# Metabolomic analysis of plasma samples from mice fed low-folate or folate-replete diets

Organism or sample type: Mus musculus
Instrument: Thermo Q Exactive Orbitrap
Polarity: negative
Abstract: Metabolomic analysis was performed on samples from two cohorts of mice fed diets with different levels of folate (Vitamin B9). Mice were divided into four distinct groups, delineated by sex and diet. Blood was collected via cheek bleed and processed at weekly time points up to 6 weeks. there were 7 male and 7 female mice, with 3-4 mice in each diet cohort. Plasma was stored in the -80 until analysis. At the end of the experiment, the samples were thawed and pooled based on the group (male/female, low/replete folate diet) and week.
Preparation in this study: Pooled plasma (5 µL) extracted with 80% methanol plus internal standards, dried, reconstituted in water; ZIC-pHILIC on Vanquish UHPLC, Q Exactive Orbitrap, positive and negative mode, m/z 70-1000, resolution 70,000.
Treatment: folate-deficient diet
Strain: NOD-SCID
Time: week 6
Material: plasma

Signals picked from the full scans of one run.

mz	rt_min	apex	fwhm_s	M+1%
223.046	10.58	5.9e4	12	-
234.933	10.58	4.7e4	35	-
364.986	10.58	3.6e4	21	-
260.126	10.60	2.5e5	12	12
233.078	10.60	1.1e5	11	-
197.958	10.60	5.6e4	78	-
366.964	10.60	3.6e4	12	-
255.060	10.60	3.6e4	8	-
298.047	10.60	2.6e4	19	-
307.152	10.62	9.9e4	12	-
300.992	10.62	6.3e4	13	-
294.994	10.62	4.7e4	18	-
245.020	10.62	4.1e4	16	-
124.020	10.62	3.6e4	8	-
145.008	10.62	3.4e4	8	-
151.985	10.62	3.3e4	12	-
276.973	10.62	3.0e4	11	-
250.948	10.62	2.7e4	56	-
371.067	10.62	2.6e4	169	-
279.907	10.62	2.6e4	30	-
243.024	10.64	2.8e5	18	-
120.013	10.64	1.1e5	12	-
265.006	10.64	9.5e4	13	-
269.013	10.64	9.3e4	12	-
140.012	10.66	1.4e5	13	-
328.926	10.66	4.6e4	57	-
262.995	10.66	3.8e4	11	-
249.027	10.66	2.7e4	11	-
105.936	10.68	1.9e5	226	-
474.935	10.68	7.7e4	12	30
422.954	10.68	6.4e4	13	-
318.980	10.68	2.9e4	11	-
344.977	10.69	2.4e5	12	10
166.997	10.69	1.7e5	10	-
105.038	10.69	1.3e5	12	-
206.989	10.69	7.7e4	10	-
242.913	10.69	3.8e4	13	-
182.971	10.69	3.5e4	5	-
326.966	10.69	3.5e4	11	-
396.958	10.71	1.8e5	12	22
343.981	10.71	5.9e4	10	-
272.961	10.71	3.0e4	11	-
296.123	10.73	9.6e4	10	-
78.959	10.73	7.6e4	8	-
293.136	10.73	3.0e4	6	-
274.141	10.75	2.3e5	11	16
145.062	10.75	3.5e4	8	-
260.089	10.77	7.1e4	11	-
217.120	10.77	3.0e4	6	-
380.906	10.77	2.8e4	35	-
396.866	10.79	6.7e4	41	-
201.052	10.79	6.1e4	11	-
239.035	10.79	5.0e4	13	-
261.029	10.79	4.2e4	10	-
137.036	10.79	3.9e4	12	-
384.967	10.79	3.5e4	7	-
414.877	10.79	3.5e4	17	-
258.904	10.79	2.8e4	7	-
229.012	10.81	2.5e5	14	-
259.013	10.81	6.1e4	14	-
355.089	10.81	4.8e4	13	-
279.073	10.81	4.3e4	7	-
306.990	10.81	3.6e4	7	-
219.063	10.81	3.4e4	8	-
444.979	10.81	3.4e4	7	-
419.012	10.81	3.3e4	37	-
355.068	10.81	2.9e4	8	-
314.889	10.83	1.1e5	11	-
372.972	10.83	9.4e4	10	-
374.987	10.83	7.3e4	9	-
450.949	10.83	3.5e4	15	-
294.084	10.83	3.4e4	31	-
284.948	10.83	2.9e4	7	-
390.950	10.83	2.8e4	5	-
452.965	10.83	2.7e4	7	-
309.081	10.83	2.7e4	10	-
265.057	10.83	2.6e4	8	-
861.555	10.83	2.5e4	14	-
235.914	10.85	2.1e5	12	12
103.004	10.85	1.9e5	9	-
313.891	10.85	1.9e5	11	-
408.880	10.85	1.7e5	9	31
253.924	10.85	1.4e5	34	21
236.911	10.85	1.3e5	11	-
254.921	10.85	9.9e4	35	-
135.945	10.85	7.4e4	7	-
194.997	10.85	4.6e4	12	-
270.935	10.85	3.4e4	41	-
297.010	10.85	2.6e4	8	-
88.988	10.85	2.5e4	7	-
172.993	10.85	2.5e4	10	-
325.079	10.85	2.5e4	8	-
372.859	10.87	2.0e5	13	18
338.888	10.87	1.6e5	44	-
175.947	10.87	1.1e5	34	-
348.913	10.87	9.9e4	11	-
434.814	10.87	7.5e4	13	-
136.950	10.87	6.8e4	52	-
468.847	10.87	6.5e4	8	-
486.857	10.87	6.5e4	8	-
426.891	10.87	6.3e4	11	-
450.837	10.87	6.0e4	15	-
314.958	10.87	5.6e4	12	-
295.881	10.87	5.5e4	13	-
432.825	10.87	4.8e4	9	-
504.867	10.87	4.0e4	5	-
197.013	10.87	3.6e4	19	-
398.855	10.87	3.1e4	28	-
291.013	10.87	2.6e4	11	-
137.941	10.87	2.4e4	38	-
374.847	10.89	2.3e5	11	-
296.870	10.89	2.1e5	14	-
392.857	10.89	1.1e5	12	-
396.855	10.89	9.7e4	28	-
176.944	10.89	9.2e4	12	-
316.877	10.89	7.7e4	7	-
361.008	10.89	6.7e4	14	-
265.148	10.89	5.5e4	17	-
416.866	10.89	4.9e4	30	-
256.910	10.89	4.8e4	18	-
237.903	10.89	4.5e4	15	-
238.899	10.89	4.3e4	22	-
176.952	10.89	4.3e4	41	-
332.969	10.89	4.2e4	9	-
362.997	10.89	2.7e4	9	-
259.023	10.91	1.7e5	18	-
221.061	10.91	1.2e5	12	-
358.888	10.91	1.0e5	19	-
163.025	10.91	9.7e4	20	-
220.900	10.91	8.0e4	35	-
315.880	10.91	8.0e4	15	-
277.034	10.91	7.5e4	13	-
467.092	10.91	7.4e4	11	-
255.913	10.91	7.3e4	14	-
156.937	10.91	6.9e4	24	-
283.030	10.91	5.8e4	12	-
332.891	10.91	5.4e4	12	-
285.020	10.91	4.5e4	8	-
434.852	10.91	3.9e4	12	-
256.918	10.91	3.4e4	14	-
410.868	10.91	3.2e4	5	-
214.883	10.91	3.1e4	21	-
196.895	10.91	3.1e4	18	-
516.814	10.91	3.0e4	18	-
330.881	10.91	2.6e4	19	-
452.825	10.91	2.6e4	9	-
253.051	10.91	2.5e4	17	-
179.057	10.93	2.8e5	12	-
308.058	10.93	2.5e5	45	10
394.847	10.93	1.0e5	13	-
158.926	10.93	9.3e4	18	-
292.924	10.93	8.3e4	13	-
454.840	10.93	7.2e4	15	-
280.910	10.93	6.7e4	21	-
412.883	10.93	6.6e4	13	-
414.847	10.93	4.8e4	8	-
299.016	10.93	4.0e4	13	-
436.829	10.93	4.0e4	9	-
472.822	10.93	3.0e4	9	-
525.994	10.93	2.8e4	17	-
470.835	10.93	2.7e4	5	-
454.814	10.93	2.5e4	5	-
241.218	10.93	2.4e4	31	-
135.971	10.93	2.4e4	42	-
386.036	10.93	2.4e4	28	-
336.888	10.95	2.0e5	22	-
194.869	10.95	1.5e5	205	-
434.865	10.95	8.6e4	17	-
168.991	10.95	7.8e4	13	-
456.847	10.95	5.9e4	18	-
416.829	10.95	4.8e4	9	-
98.974	10.95	4.4e4	18	-
312.995	10.95	3.5e4	13	-
190.036	10.95	3.2e4	8	-
321.064	10.95	2.9e4	5	-
297.870	10.95	2.4e4	8	-
198.918	10.97	2.7e5	28	-
71.014	10.97	1.2e5	6	-
298.878	10.97	7.0e4	40	-
136.962	10.97	6.2e4	43	-
132.974	10.97	4.5e4	11	-
394.932	10.97	4.2e4	14	-
237.988	10.97	3.9e4	18	-
378.888	10.97	3.8e4	12	-
196.951	10.97	2.7e4	8	-
272.924	10.97	2.5e4	8	-
236.995	10.97	2.5e4	12	-
313.970	10.99	1.9e5	13	-
316.955	10.99	1.5e5	13	-
105.019	10.99	1.3e5	22	-
254.937	10.99	7.8e4	8	-
272.948	10.99	6.9e4	11	-
412.870	10.99	4.7e4	15	-
352.862	10.99	4.3e4	21	-
238.977	10.99	4.0e4	8	-
230.913	10.99	3.8e4	11	-
375.847	10.99	3.8e4	14	-
72.993	10.99	3.6e4	13	-
357.891	10.99	3.0e4	13	-
356.862	11.01	1.6e5	21	-
